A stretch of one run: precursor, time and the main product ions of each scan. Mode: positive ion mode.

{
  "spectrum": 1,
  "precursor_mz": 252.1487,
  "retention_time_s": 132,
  "peakList": {"112.0437": 9, "139.1095": 8, "173.0783": 27, "208.0999": 8, "217.0689": 9, "217.1071": 100, "218.1062": 8, "235.1161": 31}
}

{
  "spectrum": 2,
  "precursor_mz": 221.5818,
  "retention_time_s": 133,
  "peakList": {"102.0590": 20, "106.0400": 3, "108.0605": 5, "119.0430": 4, "120.0454": 10, "121.0486": 5, "130.0529": 29, "131.0573": 4, "148.0523": 100, "149.0540": 6, "155.0620": 5, "168.0499": 3, "176.0605": 43, "177.0586": 11, "178.0706": 9, "183.0542": 4, "189.0533": 4, "195.0741": 3}
}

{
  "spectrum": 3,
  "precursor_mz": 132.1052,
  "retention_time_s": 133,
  "peakList": {"86.0979": 59, "113.9682": 12, "132.1022": 100}
}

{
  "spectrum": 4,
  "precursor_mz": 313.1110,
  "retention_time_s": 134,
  "peakList": {"108.9952": 11, "160.0403": 100, "161.0427": 41, "177.0545": 34, "193.1274": 20, "204.1004": 34, "213.1254": 45, "221.1236": 39, "246.1317": 58, "257.1478": 31, "263.1364": 99, "269.1244": 8, "291.0788": 82, "301.0341": 78}
}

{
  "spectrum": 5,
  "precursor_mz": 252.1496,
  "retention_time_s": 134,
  "peakList": {"85.1027": 4, "95.0876": 4, "102.0590": 5, "111.0456": 17, "127.0809": 5, "129.0527": 10, "130.0511": 4, "155.0701": 12, "156.0779": 4, "173.0813": 35, "175.0930": 4, "181.0084": 6, "186.0667": 5, "199.0940": 8, "217.1091": 100, "218.1133": 16, "235.1179": 40, "236.1139": 8}
}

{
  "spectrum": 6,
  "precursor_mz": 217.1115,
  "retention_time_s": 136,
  "peakList": {"108.0460": 9, "111.0428": 37, "130.0047": 14, "155.0716": 76, "156.0127": 11, "161.1164": 11, "173.0825": 100, "174.0870": 20, "199.8316": 4, "200.0996": 15}
}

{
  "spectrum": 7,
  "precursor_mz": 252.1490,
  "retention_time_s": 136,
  "peakList": {"85.1025": 4, "101.0620": 3, "129.0564": 5, "130.0555": 5, "155.0709": 19, "173.0828": 29, "174.0772": 3, "175.0831": 3, "199.0878": 6, "217.1066": 100, "218.1161": 6, "233.1578": 5, "235.1186": 40, "236.1288": 4}
}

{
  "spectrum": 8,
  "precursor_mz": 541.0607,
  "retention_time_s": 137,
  "peakList": {"156.0105": 23, "168.9866": 8, "175.0285": 10, "270.0032": 9, "271.0290": 100, "272.0230": 7, "272.0499": 5, "273.0455": 8, "291.9674": 4, "325.0185": 9, "334.9915": 6, "343.2418": 10, "398.7933": 8, "471.9783": 10, "493.1547": 8, "534.2013": 6}
}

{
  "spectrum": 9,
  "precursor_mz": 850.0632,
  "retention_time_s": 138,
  "peakList": {"226.1105": 12, "227.1302": 9, "244.1368": 10, "271.0354": 13, "299.9290": 10, "319.9222": 9, "335.1022": 11, "345.1103": 11, "543.9649": 13, "581.8551": 9, "627.9833": 12, "628.8325": 11, "637.1911": 9, "648.7880": 11, "675.9722": 37, "807.9982": 100, "808.9958": 32, "810.0013": 28}
}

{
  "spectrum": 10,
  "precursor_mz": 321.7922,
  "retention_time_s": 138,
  "peakList": {"86.0060": 29, "91.0546": 36, "144.0657": 35, "160.0458": 59, "161.0448": 33, "162.0721": 30, "162.0874": 23, "174.0324": 23, "202.0534": 23, "204.0341": 25, "204.0977": 34, "205.0817": 26, "221.1238": 53, "222.0339": 25, "230.0497": 100, "247.1046": 77, "260.1123": 46, "282.8369": 23}
}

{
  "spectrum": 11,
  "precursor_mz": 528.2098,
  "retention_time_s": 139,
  "peakList": {"110.0648": 24, "140.0727": 100, "141.0613": 29, "160.0432": 23, "176.0906": 58, "177.0901": 32, "179.0867": 24, "194.1035": 46, "196.9658": 29, "197.0854": 26, "197.1022": 26, "215.1089": 44, "218.0709": 31, "257.1009": 43, "333.1351": 24, "351.1478": 66, "352.1588": 27, "369.1623": 69}
}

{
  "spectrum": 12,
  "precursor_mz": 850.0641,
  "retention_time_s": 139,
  "peakList": {"226.9240": 12, "236.9631": 12, "247.0953": 11, "335.0732": 9, "431.9450": 9, "471.9611": 12, "472.9571": 9, "533.0169": 11, "540.3031": 14, "564.7077": 9, "624.2897": 10, "627.9829": 9, "675.9721": 16, "693.7198": 9, "696.0403": 9, "800.2507": 9, "807.9968": 100, "809.0295": 15}
}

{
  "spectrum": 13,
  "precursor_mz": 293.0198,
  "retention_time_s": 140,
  "peakList": {"123.0899": 99, "129.1055": 100, "276.2635": 85}
}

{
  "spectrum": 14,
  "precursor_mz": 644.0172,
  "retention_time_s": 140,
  "peakList": {"124.0385": 52, "142.9465": 100, "204.0986": 41, "207.1128": 34, "221.0949": 27, "255.1141": 74, "347.0809": 86, "355.2049": 61, "358.1719": 61, "438.1815": 75, "441.9576": 62, "510.6942": 47, "529.7643": 47, "544.9915": 89, "550.1756": 49, "555.2339": 76, "602.2958": 83, "603.6011": 60}
}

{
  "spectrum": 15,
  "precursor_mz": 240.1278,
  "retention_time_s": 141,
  "peakList": {"165.0670": 13, "166.0617": 18, "176.0962": 18, "179.1028": 6, "188.9217": 13, "194.1200": 100, "194.7863": 4, "195.1224": 22, "198.1002": 17, "204.8839": 18, "205.1676": 15, "222.1034": 10, "223.9449": 10}
}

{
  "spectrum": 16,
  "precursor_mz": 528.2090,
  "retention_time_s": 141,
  "peakList": {"110.0647": 14, "140.0706": 100, "160.0440": 25, "164.0605": 5, "176.0683": 8, "194.1025": 23, "221.1342": 8, "271.0405": 7, "307.0213": 5, "335.1224": 6, "351.1517": 30, "352.1606": 12, "369.1663": 22, "456.1674": 5, "458.6814": 5, "509.9189": 6, "510.1917": 17, "511.2028": 9}
}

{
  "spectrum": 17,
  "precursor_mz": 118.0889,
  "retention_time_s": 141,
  "peakList": {"118.0630": 16, "118.0860": 100}
}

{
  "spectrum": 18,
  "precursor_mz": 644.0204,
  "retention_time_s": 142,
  "peakList": {"202.1113": 10, "247.1159": 8, "278.1023": 10, "297.1336": 12, "311.9440": 8, "379.1559": 8, "458.1225": 10, "471.8680": 10, "474.1458": 10, "502.0728": 11, "511.1693": 14, "514.0563": 8, "530.2180": 10, "555.0994": 10, "588.7896": 9, "621.0085": 13, "622.0069": 10, "644.0117": 100}
}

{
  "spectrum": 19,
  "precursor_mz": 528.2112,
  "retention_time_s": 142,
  "peakList": {"110.0624": 10, "140.0719": 100, "141.0692": 12, "148.0799": 11, "160.0467": 19, "176.0727": 29, "194.1024": 64, "217.0652": 32, "218.0655": 10, "333.1552": 17, "351.1555": 96, "352.1531": 19, "369.1671": 17, "370.1711": 9, "393.1691": 9, "450.1359": 8, "493.1908": 10, "510.1886": 15}
}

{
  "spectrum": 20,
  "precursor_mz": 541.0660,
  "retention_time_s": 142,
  "peakList": {"108.0481": 4, "156.0114": 23, "247.0996": 3, "271.0324": 100, "272.0331": 11, "273.0337": 4, "363.0109": 4, "501.4865": 4}
}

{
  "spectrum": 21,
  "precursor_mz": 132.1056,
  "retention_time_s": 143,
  "peakList": {"86.0922": 9, "113.9659": 20, "132.1021": 100}
}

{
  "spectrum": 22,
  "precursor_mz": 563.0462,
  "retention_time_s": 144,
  "peakList": {"244.1993": 5, "247.1225": 6, "271.0328": 14, "293.0154": 100, "294.0152": 24, "295.0161": 25, "295.1503": 5, "295.9384": 5, "311.0179": 10, "326.9813": 5, "332.8274": 6, "348.8072": 6, "478.7195": 8, "482.1655": 8, "509.9906": 7, "540.5934": 8, "552.7039": 6, "555.6891": 8}
}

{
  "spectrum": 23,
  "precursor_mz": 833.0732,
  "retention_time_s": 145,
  "peakList": {"263.1489": 3, "272.0400": 3, "293.0143": 100, "294.0127": 17, "295.0048": 7, "326.1471": 3, "327.2115": 4, "546.6080": 5, "563.0298": 10, "564.0326": 6, "700.8910": 3, "709.2266": 4}
}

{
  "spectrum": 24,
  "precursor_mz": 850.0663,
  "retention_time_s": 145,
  "peakList": {"172.0714": 12, "227.0998": 10, "232.9351": 16, "271.0414": 16, "526.8733": 11, "527.5767": 13, "530.0284": 12, "547.9423": 12, "582.2656": 11, "606.2784": 11, "687.8233": 13, "757.3282": 11, "766.8779": 14, "789.7029": 13, "802.1224": 11, "808.0059": 100, "809.0125": 14, "848.5545": 20}
}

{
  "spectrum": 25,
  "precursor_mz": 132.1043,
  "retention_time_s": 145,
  "peakList": {"86.0976": 58, "113.9590": 17, "114.9680": 15, "132.1044": 100}
}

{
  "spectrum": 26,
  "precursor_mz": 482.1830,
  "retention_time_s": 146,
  "peakList": {"84.0432": 9, "144.0637": 8, "156.0055": 9, "162.0771": 100, "162.9599": 10, "173.0864": 8, "186.0549": 8, "204.1088": 10, "212.0336": 9, "221.1275": 8, "230.0527": 11, "239.1218": 12, "247.1073": 61, "271.0334": 12, "300.0568": 13, "416.1761": 8, "457.8746": 7, "480.3000": 10}
}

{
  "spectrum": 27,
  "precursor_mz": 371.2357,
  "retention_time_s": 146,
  "peakList": {"89.0606": 100, "133.0879": 98, "148.0725": 67, "177.1081": 54, "211.1018": 44, "229.9324": 75, "265.1857": 68, "283.1781": 69, "285.0320": 52, "285.2002": 14, "309.1176": 67, "318.1659": 60, "326.1017": 49, "328.2074": 90, "334.0090": 61}
}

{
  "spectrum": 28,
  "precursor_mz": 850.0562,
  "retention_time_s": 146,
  "peakList": {"204.0983": 10, "263.1211": 9, "299.9296": 11, "329.9637": 11, "377.1470": 13, "378.1317": 11, "504.9508": 10, "609.2718": 13, "648.2803": 12, "675.9959": 9, "703.6994": 10, "807.9937": 100, "808.2029": 14, "809.0255": 14, "809.9855": 11, "810.0336": 8, "830.4828": 11, "850.0516": 41}
}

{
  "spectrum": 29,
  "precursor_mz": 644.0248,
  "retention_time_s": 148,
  "peakList": {"102.0935": 54, "104.0559": 47, "230.8846": 54, "253.1325": 43, "300.0863": 43, "311.9448": 48, "358.1854": 57, "375.2072": 53, "379.9755": 43, "401.1341": 49, "541.2350": 59, "554.6620": 48, "600.1469": 46, "612.6282": 50, "613.9440": 49, "625.2893": 100, "630.1321": 65, "634.2512": 53}
}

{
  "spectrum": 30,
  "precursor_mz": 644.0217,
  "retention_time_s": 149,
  "peakList": {"175.0366": 10, "232.9300": 11, "374.9858": 12, "441.9386": 11, "510.1822": 17, "550.2071": 11, "560.3873": 11, "595.4617": 12, "596.9856": 11, "606.8004": 11, "609.1649": 15, "613.2803": 13, "614.2917": 12, "620.2886": 12, "623.4523": 12, "640.6345": 23, "642.3256": 13, "644.0238": 100}
}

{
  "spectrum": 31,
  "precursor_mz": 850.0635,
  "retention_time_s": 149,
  "peakList": {"146.0586": 7, "188.1010": 7, "248.9091": 7, "256.1664": 9, "268.1445": 7, "305.1873": 7, "451.9313": 10, "523.9512": 13, "560.8026": 9, "561.9713": 9, "570.0843": 7, "615.8885": 6, "622.0361": 9, "651.4061": 7, "764.2047": 7, "801.3866": 7, "807.9999": 100, "808.9952": 11}
}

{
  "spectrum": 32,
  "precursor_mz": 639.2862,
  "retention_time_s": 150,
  "peakList": {"136.0768": 24, "189.0855": 19, "212.1121": 11, "217.0799": 64, "220.1018": 10, "233.0883": 20, "237.1351": 12, "245.0733": 10, "251.1059": 22, "370.2372": 11, "521.2399": 12, "571.8005": 12, "575.2889": 10, "612.6168": 92, "612.9507": 100, "613.2816": 50, "613.6171": 58, "637.6938": 13}
}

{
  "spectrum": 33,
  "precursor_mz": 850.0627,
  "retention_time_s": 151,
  "peakList": {"106.0402": 12, "161.0305": 13, "213.0779": 12, "214.1033": 15, "227.9306": 12, "271.1053": 10, "325.1638": 10, "408.9912": 11, "524.9650": 10, "553.1917": 12, "563.9562": 10, "580.8786": 11, "695.9668": 11, "746.1949": 10, "798.8734": 12, "807.9957": 100, "808.9976": 29, "835.4037": 13}
}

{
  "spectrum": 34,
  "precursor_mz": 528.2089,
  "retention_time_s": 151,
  "peakList": {"98.0614": 6, "110.0602": 4, "140.0721": 24, "148.0753": 5, "158.0805": 3, "160.0413": 5, "176.0713": 7, "176.0931": 9, "194.1031": 14, "217.0616": 4, "273.1243": 3, "351.1543": 100, "352.1573": 18, "369.1650": 27, "370.1672": 6, "510.1907": 4}
}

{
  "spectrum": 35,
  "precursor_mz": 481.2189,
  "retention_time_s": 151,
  "peakList": {"84.0838": 10, "130.0902": 25, "147.1128": 27, "161.0441": 14, "171.0802": 14, "176.0663": 14, "204.1381": 18, "217.0669": 28, "220.0419": 10, "265.0638": 11, "269.1287": 11, "307.1507": 11, "322.1674": 48, "323.1796": 13, "335.1172": 15, "368.0029": 11, "478.2652": 22, "481.2200": 100}
}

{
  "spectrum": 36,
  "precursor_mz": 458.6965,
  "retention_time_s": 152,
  "peakList": {"158.0800": 21, "159.0793": 6, "168.0760": 26, "180.0503": 20, "188.2272": 13, "220.0376": 24, "228.0721": 42, "245.0679": 17, "246.1203": 77, "263.1491": 100, "295.1985": 24, "324.1544": 27, "342.0429": 7, "353.0008": 16, "364.1118": 12, "365.0686": 13, "376.8239": 18, "450.8162": 13}
}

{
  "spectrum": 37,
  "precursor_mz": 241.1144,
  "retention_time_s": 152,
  "peakList": {"84.0837": 25, "91.0551": 8, "99.0466": 4, "114.0378": 9, "116.0756": 3, "130.0864": 28, "131.0744": 4, "131.0942": 5, "141.1033": 10, "147.1148": 23, "148.0741": 4, "160.0437": 100, "161.0483": 5, "176.0684": 4, "202.0344": 7, "204.1367": 12, "217.0647": 13, "218.1102": 12}
}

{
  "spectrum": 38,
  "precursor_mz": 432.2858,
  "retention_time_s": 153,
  "peakList": {"89.0568": 6, "131.0738": 6, "133.0880": 12, "167.0503": 5, "177.1181": 19, "177.1821": 4, "211.0970": 6, "221.1313": 10, "283.1812": 5, "327.2136": 9, "347.0331": 4, "368.9579": 6, "371.2298": 9, "372.2307": 5, "395.0087": 5, "415.2518": 100, "416.2515": 15, "432.2813": 42}
}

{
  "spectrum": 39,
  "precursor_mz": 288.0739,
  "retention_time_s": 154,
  "peakList": {"91.0556": 8, "114.0383": 13, "120.0116": 8, "122.0276": 7, "148.0762": 3, "151.9842": 15, "156.0104": 4, "160.0438": 100, "161.0472": 11, "162.0409": 5, "176.0708": 16, "177.0348": 4, "195.0273": 5, "217.0640": 9, "220.0412": 7, "241.0313": 56, "242.0380": 5, "243.0258": 7}
}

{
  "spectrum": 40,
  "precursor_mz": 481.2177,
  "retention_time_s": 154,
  "peakList": {"113.0647": 30, "130.0848": 68, "147.1155": 100, "160.0428": 32, "162.0765": 37, "164.0494": 37, "174.0584": 25, "176.0727": 30, "184.0187": 28, "202.0314": 28, "217.0615": 40, "220.0424": 25, "245.1088": 43, "318.0985": 29, "322.1763": 52, "323.1685": 47, "335.1326": 40, "443.2262": 25}
}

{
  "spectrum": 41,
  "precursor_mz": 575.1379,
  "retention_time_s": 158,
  "peakList": {"122.0242": 4, "151.9847": 11, "160.0422": 16, "176.0719": 16, "177.0349": 5, "177.0741": 4, "195.0263": 5, "217.0635": 29, "220.0430": 11, "241.0313": 60, "243.0302": 4, "295.0773": 7, "297.0895": 8, "335.1027": 14, "336.1136": 4, "416.0930": 100, "417.0939": 17, "418.0927": 6}
}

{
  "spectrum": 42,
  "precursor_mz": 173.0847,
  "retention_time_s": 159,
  "peakList": {"101.0628": 12, "111.0458": 9, "129.0575": 4, "154.9947": 4, "155.0723": 5, "173.0816": 100}
}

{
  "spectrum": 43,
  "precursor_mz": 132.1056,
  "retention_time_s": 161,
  "peakList": {"86.0970": 81, "132.1039": 100}
}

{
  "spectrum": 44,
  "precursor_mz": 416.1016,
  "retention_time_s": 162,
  "peakList": {"99.1011": 23, "122.0251": 33, "127.0535": 24, "136.0808": 29, "148.0735": 21, "160.0422": 49, "176.0733": 43, "220.0552": 25, "238.0591": 20, "241.0341": 73, "286.0420": 19, "303.1433": 16, "330.0709": 18, "347.1813": 18, "361.0011": 30, "397.4735": 18, "399.2476": 16, "416.0991": 100}
}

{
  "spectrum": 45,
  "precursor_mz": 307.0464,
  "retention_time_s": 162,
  "peakList": {"86.0641": 20, "91.0563": 15, "95.0552": 18, "123.1126": 16, "125.0928": 14, "136.0836": 42, "148.0791": 16, "151.9878": 31, "160.0433": 100, "161.0477": 20, "162.1405": 16, "175.0914": 17, "220.0402": 14, "241.0314": 45, "245.0281": 15, "263.1530": 14, "290.0188": 21, "297.0819": 14}
}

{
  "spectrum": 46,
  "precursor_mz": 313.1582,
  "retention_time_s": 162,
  "peakList": {"103.0587": 17, "120.0809": 100, "121.8674": 7, "137.9572": 5, "166.0961": 16, "193.0523": 4, "208.2059": 4, "248.0534": 11, "258.1990": 21, "259.0967": 21, "259.2064": 25, "282.0925": 19, "291.0259": 3, "293.1793": 15, "295.1459": 9, "297.2376": 11, "313.1552": 45}
}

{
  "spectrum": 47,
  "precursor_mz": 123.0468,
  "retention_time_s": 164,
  "peakList": {"105.0370": 4, "105.0760": 5, "123.0454": 100}
}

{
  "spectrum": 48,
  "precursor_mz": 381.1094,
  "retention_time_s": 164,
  "peakList": {"100.0782": 20, "114.0403": 18, "127.0547": 21, "142.0316": 16, "154.0007": 14, "160.0451": 100, "161.0424": 20, "176.0769": 15, "182.0878": 16, "239.0962": 18, "294.0748": 17, "306.0955": 14, "320.8718": 17, "335.1036": 15, "335.9754": 15, "337.0999": 13, "357.0592": 17, "364.0658": 14}
}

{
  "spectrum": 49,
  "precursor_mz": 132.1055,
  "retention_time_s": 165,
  "peakList": {"86.0976": 57, "88.0294": 13, "100.0350": 15, "116.9747": 8, "132.1030": 100}
}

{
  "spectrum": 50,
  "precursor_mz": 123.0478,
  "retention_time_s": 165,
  "peakList": {"79.5225": 13, "90.5204": 21, "99.5291": 18, "100.0309": 10, "123.0449": 100}
}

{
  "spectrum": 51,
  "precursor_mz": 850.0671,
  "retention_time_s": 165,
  "peakList": {"206.0600": 10, "225.0028": 7, "267.9175": 8, "287.0780": 8, "355.7018": 9, "356.7581": 10, "524.7353": 9, "542.6426": 11, "557.9935": 9, "574.8199": 8, "630.8437": 8, "675.9903": 11, "718.7863": 9, "807.9990": 100, "808.9885": 19, "809.0323": 17, "812.7412": 8, "847.9770": 10}
}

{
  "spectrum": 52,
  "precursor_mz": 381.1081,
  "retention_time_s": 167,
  "peakList": {"91.0558": 19, "143.0970": 78, "159.0614": 28, "160.0429": 100, "177.0033": 21, "177.0381": 23, "193.0248": 30, "202.1128": 18, "216.1309": 30, "217.0664": 39, "220.0407": 20, "245.1507": 31, "298.0496": 20, "335.1113": 37, "355.0620": 20, "365.1888": 20, "378.9961": 18, "379.2094": 21}
}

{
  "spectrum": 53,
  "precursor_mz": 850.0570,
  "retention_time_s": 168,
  "peakList": {"204.0979": 11, "226.1097": 8, "270.1023": 9, "299.9378": 10, "325.0942": 10, "397.8798": 11, "451.9453": 9, "548.7971": 12, "575.1261": 10, "649.3498": 13, "675.9971": 12, "711.1322": 8, "727.3165": 8, "797.2512": 12, "807.9946": 100, "808.9883": 20, "848.4523": 18, "850.0453": 50}
}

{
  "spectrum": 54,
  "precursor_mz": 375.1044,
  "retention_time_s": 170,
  "peakList": {"116.0709": 6, "120.0815": 6, "160.0797": 6, "162.0587": 6, "174.0239": 13, "199.0868": 12, "210.0483": 8, "232.1590": 6, "253.1314": 65, "254.1415": 8, "255.1368": 7, "257.1066": 10, "309.1404": 8, "310.1233": 8, "331.1082": 100, "332.1106": 26, "355.1324": 6, "375.1035": 48}
}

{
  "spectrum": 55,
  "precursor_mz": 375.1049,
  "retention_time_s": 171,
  "peakList": {"116.0728": 19, "124.0178": 7, "175.0588": 8, "177.1074": 9, "192.0391": 7, "199.0876": 10, "239.0732": 7, "244.0366": 8, "253.1318": 100, "254.1373": 21, "291.0707": 14, "292.0912": 7, "293.0725": 6, "309.1242": 8, "310.1255": 7, "331.1094": 100, "332.1109": 12, "375.1037": 56}
}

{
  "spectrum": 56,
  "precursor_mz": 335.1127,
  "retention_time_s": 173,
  "peakList": {"98.0851": 14, "116.0714": 19, "125.0365": 12, "126.0405": 11, "132.0823": 11, "158.0517": 10, "160.0433": 48, "177.0564": 11, "202.0341": 10, "203.0825": 11, "217.0640": 100, "218.0651": 22, "219.0301": 10, "220.0394": 56, "222.0354": 22, "289.0894": 18, "291.2163": 10, "333.1162": 10}
}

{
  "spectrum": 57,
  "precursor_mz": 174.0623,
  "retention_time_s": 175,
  "peakList": {"128.0484": 32, "140.9493": 15, "174.0604": 100}
}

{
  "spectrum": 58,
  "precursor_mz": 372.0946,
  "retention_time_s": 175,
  "peakList": {"120.0789": 30, "128.0605": 25, "136.0793": 25, "174.0249": 30, "174.0650": 36, "175.0589": 26, "186.0954": 37, "192.0287": 48, "197.0122": 24, "210.0441": 82, "230.0714": 40, "259.1059": 35, "263.1205": 41, "291.0637": 100, "292.0942": 30, "300.9630": 28, "309.1246": 43, "328.1082": 29}
}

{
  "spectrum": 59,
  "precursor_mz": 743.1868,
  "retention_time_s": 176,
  "peakList": {"160.0420": 67, "175.0625": 53, "268.0512": 44, "273.0576": 67, "291.0606": 69, "292.0776": 45, "309.1226": 68, "347.0689": 52, "353.1201": 100, "354.1319": 54, "391.0616": 83, "440.2145": 54, "540.1470": 77, "581.1687": 78, "584.1366": 82, "655.2028": 76, "657.1829": 69, "699.1820": 53}
}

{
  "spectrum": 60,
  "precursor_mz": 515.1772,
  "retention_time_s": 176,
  "peakList": {"127.0396": 16, "160.0433": 84, "161.0394": 11, "176.0755": 48, "194.0845": 19, "217.0662": 96, "220.0469": 52, "254.0733": 11, "335.1032": 88, "338.1236": 100, "339.1263": 16, "353.1274": 20, "418.1445": 14, "497.1595": 63, "497.2698": 13, "498.1635": 17, "499.1785": 14, "515.1713": 92}
}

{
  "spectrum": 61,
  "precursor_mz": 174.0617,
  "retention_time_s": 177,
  "peakList": {"128.0492": 19, "151.9828": 17, "155.1089": 20, "174.0624": 100}
}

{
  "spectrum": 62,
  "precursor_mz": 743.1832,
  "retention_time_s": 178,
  "peakList": {"192.0401": 30, "232.0297": 30, "269.0612": 32, "269.1201": 36, "273.0520": 29, "291.0658": 91, "309.1324": 63, "348.1593": 29, "353.1136": 100, "355.1140": 32, "403.0710": 30, "425.0996": 40, "463.1653": 33, "540.1658": 50, "655.2037": 38, "656.2169": 33, "683.7478": 29, "699.1952": 36}
}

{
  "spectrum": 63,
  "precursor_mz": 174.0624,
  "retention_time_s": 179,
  "peakList": {"113.0317": 11, "128.0537": 50, "129.0543": 11, "146.0634": 14, "174.0601": 100}
}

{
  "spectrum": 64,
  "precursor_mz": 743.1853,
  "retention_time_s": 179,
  "peakList": {"120.0821": 50, "160.0430": 38, "174.0606": 44, "265.0737": 41, "267.0129": 37, "268.0496": 40, "273.0619": 61, "291.0280": 37, "309.1172": 37, "331.1118": 37, "353.1231": 100, "391.0620": 89, "426.1200": 37, "507.1479": 46, "510.2562": 38, "542.1465": 37, "584.1506": 52, "655.1900": 69}
}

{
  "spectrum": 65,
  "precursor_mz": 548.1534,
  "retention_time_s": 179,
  "peakList": {"115.9613": 22, "160.0465": 74, "174.0588": 26, "192.0363": 41, "210.0467": 21, "232.0262": 22, "263.1307": 15, "273.0528": 33, "291.0655": 25, "309.1254": 100, "310.1265": 30, "312.0554": 15, "328.1056": 16, "335.1027": 24, "353.1174": 86, "354.1191": 20, "540.1571": 50, "541.1567": 21}
}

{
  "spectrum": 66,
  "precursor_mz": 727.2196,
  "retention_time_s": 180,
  "peakList": {"160.0424": 20, "174.0594": 27, "253.1309": 58, "254.1367": 17, "263.1238": 15, "273.0508": 8, "309.1299": 34, "310.1245": 6, "331.1123": 48, "332.1116": 9, "333.1101": 14, "353.1139": 52, "355.1151": 11, "375.0994": 100, "376.1015": 31, "377.1142": 13, "656.2124": 7, "702.1982": 7}
}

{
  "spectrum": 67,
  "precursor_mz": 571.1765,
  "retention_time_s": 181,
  "peakList": {"128.0546": 8, "155.9776": 6, "160.0435": 32, "175.0655": 6, "194.0851": 6, "219.0530": 6, "221.1173": 6, "248.1383": 8, "256.0891": 7, "263.1151": 7, "309.1334": 35, "310.1285": 15, "311.1173": 6, "337.1184": 7, "346.6816": 7, "353.1161": 100, "354.1211": 33, "568.8613": 7}
}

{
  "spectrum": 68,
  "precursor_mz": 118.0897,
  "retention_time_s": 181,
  "peakList": {"82.0173": 10, "118.0895": 100}
}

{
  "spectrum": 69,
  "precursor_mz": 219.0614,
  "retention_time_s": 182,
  "peakList": {"97.0513": 3, "121.0240": 2, "125.0978": 2, "141.0132": 6, "157.0788": 3, "159.0234": 10, "162.0943": 3, "171.0366": 3, "201.0483": 10, "203.1014": 4, "219.0591": 100}
}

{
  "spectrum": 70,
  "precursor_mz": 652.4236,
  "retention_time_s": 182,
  "peakList": {"87.0430": 91, "89.0619": 57, "159.0765": 46, "201.1222": 59, "313.0600": 56, "375.0924": 45, "376.1188": 49, "412.1006": 51, "457.2860": 54, "549.8135": 62, "570.9502": 46, "581.6137": 59, "585.5825": 70, "605.5520": 48, "608.9720": 41, "621.8701": 51, "622.0298": 44, "635.3887": 100}
}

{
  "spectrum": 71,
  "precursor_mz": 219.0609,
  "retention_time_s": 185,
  "peakList": {"141.0108": 5, "142.0121": 2, "159.0204": 5, "201.0502": 5, "219.0597": 100}
}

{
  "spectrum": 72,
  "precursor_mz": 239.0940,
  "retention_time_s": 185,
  "peakList": {"181.0908": 100}
}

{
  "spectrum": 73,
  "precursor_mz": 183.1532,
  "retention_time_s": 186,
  "peakList": {"83.0884": 15, "121.1005": 16, "125.0594": 5, "140.0727": 9, "148.9726": 9, "156.1396": 100, "157.1480": 12, "159.9690": 47, "177.9844": 14, "183.1540": 91}
}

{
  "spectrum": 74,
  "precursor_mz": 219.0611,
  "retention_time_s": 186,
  "peakList": {"159.0232": 11, "159.1012": 2, "174.0916": 5, "201.0430": 12, "202.0504": 5, "219.0606": 100}
}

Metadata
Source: Homo sapiens
MS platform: maXis
Study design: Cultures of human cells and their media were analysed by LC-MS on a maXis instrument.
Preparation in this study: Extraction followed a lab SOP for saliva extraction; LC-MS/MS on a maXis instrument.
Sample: material: cell culture; method: maXis
Dataset: Human cell cultures
